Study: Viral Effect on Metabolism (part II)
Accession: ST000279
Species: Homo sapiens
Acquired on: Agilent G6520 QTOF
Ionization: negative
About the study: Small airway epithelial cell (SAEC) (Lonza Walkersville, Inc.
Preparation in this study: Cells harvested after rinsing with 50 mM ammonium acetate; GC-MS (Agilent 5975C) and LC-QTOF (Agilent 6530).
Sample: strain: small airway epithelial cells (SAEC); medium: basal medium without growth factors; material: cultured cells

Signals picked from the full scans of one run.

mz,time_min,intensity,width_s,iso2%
201.027,12.58,4.6e3,49,-
635.359,12.58,4.0e3,111,-
180.997,12.58,3.6e3,18,-
232.924,12.58,3.4e3,98,-
309.084,12.58,2.0e3,37,-
276.051,12.58,2.0e3,45,-
518.292,12.58,1.7e3,7,-
409.172,12.58,1.7e3,33,-
527.290,12.58,1.6e3,10,-
274.055,12.60,4.4e3,128,-
325.025,12.60,2.6e3,20,-
501.273,12.60,2.5e3,66,-
539.315,12.60,2.0e3,43,-
236.994,12.60,1.7e3,35,-
488.282,12.61,4.9e3,85,-
513.297,12.61,4.3e3,98,-
472.255,12.61,3.5e3,115,-
174.957,12.61,3.2e3,58,-
252.971,12.61,2.8e3,25,-
388.135,12.61,2.4e3,80,-
538.326,12.61,2.1e3,94,-
295.189,12.61,2.0e3,10,-
406.249,12.61,1.7e3,23,-
220.066,12.63,3.1e3,32,-
345.090,12.63,2.6e3,101,-
662.372,12.63,2.4e3,111,-
325.196,12.63,2.3e3,28,-
661.369,12.63,2.3e3,130,-
255.020,12.63,2.0e3,19,-
517.287,12.65,4.1e3,114,-
502.254,12.65,2.9e3,126,-
359.199,12.65,2.0e3,13,-
309.212,12.65,2.0e3,48,-
189.009,12.66,3.7e3,59,-
273.019,12.66,1.8e3,6,-
351.102,12.66,1.6e3,11,-
417.270,12.68,3.5e3,128,-
423.320,12.68,2.6e3,35,-
210.915,12.68,2.3e3,22,-
557.318,12.68,2.0e3,16,-
359.204,12.68,2.0e3,7,-
192.904,12.68,1.8e3,88,-
519.285,12.68,1.7e3,8,-
156.951,12.70,2.5e3,71,-
477.319,12.70,1.9e3,16,-
248.053,12.70,1.7e3,9,-
450.307,12.71,2.3e3,54,-
310.878,12.71,2.2e3,22,-
271.022,12.73,2.2e3,6,-
339.034,12.73,2.0e3,16,-
621.351,12.73,1.8e3,27,-
114.927,12.73,1.8e3,28,-
419.247,12.73,1.8e3,17,-
132.936,12.75,3.6e3,27,-
225.076,12.75,2.1e3,14,-
220.888,12.76,5.1e3,23,-
275.106,12.76,2.6e3,46,-
460.296,12.76,2.6e3,6,-
450.310,12.76,2.3e3,14,-
474.274,12.78,2.7e3,7,-
375.183,12.78,2.3e3,28,-
495.268,12.78,2.2e3,7,-
326.853,12.78,1.9e3,18,-
228.932,12.78,1.8e3,18,-
533.273,12.78,1.6e3,26,-
397.154,12.80,2.1e3,27,-
260.882,12.80,1.9e3,20,-
418.252,12.81,2.8e3,32,-
98.953,12.81,2.3e3,26,-
198.963,12.81,2.0e3,13,-
289.075,12.81,1.7e3,13,-
621.360,12.81,1.6e3,6,-
273.242,12.83,4.4e3,54,-
475.298,12.83,3.5e3,42,-
448.266,12.83,3.2e3,125,-
255.027,12.83,2.6e3,24,-
347.213,12.83,2.6e3,94,-
244.907,12.83,2.4e3,21,-
409.281,12.83,1.7e3,50,-
259.226,12.85,2.9e3,61,-
516.296,12.85,2.2e3,7,-
485.271,12.85,1.6e3,11,-
473.281,12.86,4.9e3,36,-
446.258,12.86,2.5e3,25,-
325.190,12.86,2.1e3,17,-
345.087,12.86,2.0e3,6,-
495.278,12.86,1.8e3,25,-
325.021,12.86,1.7e3,9,-
404.230,12.88,1.9e3,31,-
365.230,12.90,3.2e3,25,-
474.269,12.90,2.6e3,11,-
445.281,12.90,2.5e3,6,-
271.020,12.90,2.5e3,10,-
462.278,12.90,2.3e3,17,-
381.183,12.90,2.0e3,23,-
195.040,12.90,1.7e3,34,-
430.245,12.90,1.7e3,11,-
457.280,12.90,1.6e3,19,-
406.244,12.90,1.6e3,11,-
61.990,12.91,3.7e3,125,-
